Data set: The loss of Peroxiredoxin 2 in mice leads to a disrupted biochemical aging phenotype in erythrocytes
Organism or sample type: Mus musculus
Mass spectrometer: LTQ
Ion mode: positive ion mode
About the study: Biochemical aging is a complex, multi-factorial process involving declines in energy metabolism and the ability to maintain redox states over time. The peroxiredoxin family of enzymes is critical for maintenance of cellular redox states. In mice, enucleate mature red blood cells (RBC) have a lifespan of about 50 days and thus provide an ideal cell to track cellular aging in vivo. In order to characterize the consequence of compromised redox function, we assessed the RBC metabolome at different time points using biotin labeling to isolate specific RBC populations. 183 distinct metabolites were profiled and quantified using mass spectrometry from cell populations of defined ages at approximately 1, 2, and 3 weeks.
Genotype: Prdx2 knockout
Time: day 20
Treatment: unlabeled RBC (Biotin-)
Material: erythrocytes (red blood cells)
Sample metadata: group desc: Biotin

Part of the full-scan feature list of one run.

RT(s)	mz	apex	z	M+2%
357	220.2	9.4e3	-	-
357	127.2	9.3e3	-	-
357	262.2	8.7e3	-	-
357	821.4	3.4e4	-	-
357	610.1	1.6e4	-	-
357	295.2	1.4e4	-	-
357	775.4	1.3e4	-	-
357	193.1	1.3e4	-	-
357	317.3	1.3e4	-	-
357	243.2	8.0e3	-	-
357	748.6	7.6e3	-	-
357	243.4	9.4e3	-	-
357	446.3	8.3e3	-	-
357	862.7	7.1e3	-	-
358	338.3	5.0e4	-	-
358	844.9	2.2e4	-	-
358	925.7	1.6e4	-	-
358	267.3	1.0e4	-	-
359	732.9	3.6e4	-	-
359	427.2	1.8e4	-	-
359	731.5	5.3e4	-	-
359	467.8	3.8e4	-	-
359	525.3	1.8e4	-	-
359	861.7	1.7e4	-	-
359	400.3	1.7e4	-	-
359	846.6	1.6e4	-	-
360	816.0	3.3e4	-	-
360	438.4	1.8e4	-	-
360	689.5	1.0e4	-	-
360	529.5	8.8e3	-	-
360	623.3	4.4e4	-	-
360	873.3	2.6e4	-	-
360	772.5	2.3e4	-	-
360	506.4	1.1e4	-	-
360	347.5	9.0e3	-	-
360	790.7	5.7e4	-	-
360	856.2	5.4e4	-	-
360	857.5	5.1e4	1	-
360	818.7	5.1e4	-	-
360	621.6	4.5e4	-	-
